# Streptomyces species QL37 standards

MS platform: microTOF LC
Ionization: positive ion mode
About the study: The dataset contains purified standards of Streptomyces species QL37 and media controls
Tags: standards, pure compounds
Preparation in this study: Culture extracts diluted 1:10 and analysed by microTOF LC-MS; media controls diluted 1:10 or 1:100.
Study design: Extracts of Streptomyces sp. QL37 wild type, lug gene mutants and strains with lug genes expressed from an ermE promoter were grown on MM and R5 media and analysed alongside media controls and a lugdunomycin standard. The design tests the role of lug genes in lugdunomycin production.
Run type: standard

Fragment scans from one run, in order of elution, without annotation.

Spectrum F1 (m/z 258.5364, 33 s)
[
- m/z 114.0350: 33
- m/z 118.0278: 26
- m/z 142.0181: 34
- m/z 160.0314: 64
- m/z 178.0406: 37
- m/z 179.0143: 47
- m/z 188.0188: 100
- m/z 197.9889: 66
- m/z 216.0023: 87
- m/z 234.0118: 100
]

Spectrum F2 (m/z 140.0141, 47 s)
[
- m/z 85.0080: 11
- m/z 96.0437: 17
- m/z 110.9888: 90
- m/z 112.0158: 9
- m/z 122.0050: 46
- m/z 124.0053: 6
- m/z 140.0155: 100
]

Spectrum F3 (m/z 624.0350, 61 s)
[
- m/z 331.9568: 4
- m/z 393.9707: 3
- m/z 413.9788: 3
- m/z 415.9721: 3
- m/z 455.9872: 4
- m/z 475.9911: 3
- m/z 477.9892: 7
- m/z 540.0056: 15
- m/z 558.0163: 6
- m/z 622.0281: 100
]

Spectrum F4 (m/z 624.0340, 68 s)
[
- m/z 331.9529: 3
- m/z 393.9690: 4
- m/z 413.9776: 4
- m/z 415.9697: 3
- m/z 455.9843: 4
- m/z 475.9933: 4
- m/z 477.9877: 7
- m/z 540.0053: 17
- m/z 558.0168: 6
- m/z 622.0291: 100
]

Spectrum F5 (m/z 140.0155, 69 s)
[
- m/z 94.9898: 3
- m/z 96.0397: 10
- m/z 97.0356: 3
- m/z 110.9893: 100
- m/z 112.0164: 20
- m/z 112.9855: 7
- m/z 122.0051: 18
- m/z 123.0045: 2
- m/z 140.0138: 87
]

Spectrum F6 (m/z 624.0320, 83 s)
[
- m/z 331.9530: 4
- m/z 393.9719: 5
- m/z 413.9765: 4
- m/z 415.9705: 3
- m/z 455.9877: 5
- m/z 475.9908: 4
- m/z 477.9873: 8
- m/z 540.0068: 17
- m/z 558.0182: 6
- m/z 622.0286: 100
]

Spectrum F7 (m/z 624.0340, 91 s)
[
- m/z 331.9526: 4
- m/z 393.9685: 4
- m/z 413.9754: 3
- m/z 415.9705: 2
- m/z 455.9843: 4
- m/z 475.9930: 3
- m/z 477.9892: 8
- m/z 540.0065: 15
- m/z 558.0146: 4
- m/z 622.0293: 100
]

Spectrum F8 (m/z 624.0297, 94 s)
[
- m/z 331.9556: 3
- m/z 393.9707: 4
- m/z 413.9769: 3
- m/z 455.9871: 3
- m/z 475.9926: 5
- m/z 477.9886: 6
- m/z 540.0052: 17
- m/z 541.0077: 3
- m/z 558.0182: 5
- m/z 622.0292: 100
]

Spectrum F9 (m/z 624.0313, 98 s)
[
- m/z 289.9463: 2
- m/z 331.9544: 3
- m/z 393.9710: 5
- m/z 455.9887: 3
- m/z 475.9928: 3
- m/z 477.9886: 7
- m/z 540.0041: 16
- m/z 541.0089: 3
- m/z 558.0161: 4
- m/z 622.0286: 100
]

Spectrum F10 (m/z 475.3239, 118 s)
[
- m/z 474.9836: 5
- m/z 475.3261: 100
]

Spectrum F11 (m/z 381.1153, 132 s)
[
- m/z 88.0156: 27
- m/z 104.9789: 7
- m/z 118.0297: 14
- m/z 148.0439: 100
- m/z 158.0811: 11
- m/z 159.0828: 7
- m/z 190.0546: 8
- m/z 192.0150: 8
- m/z 215.0444: 6
- m/z 224.0401: 10
]

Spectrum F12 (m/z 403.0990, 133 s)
[
- m/z 123.0420: 5
- m/z 153.0408: 10
- m/z 166.0432: 3
- m/z 207.0669: 4
- m/z 245.0139: 6
- m/z 246.0285: 7
- m/z 395.9681: 3
- m/z 403.0963: 100
]
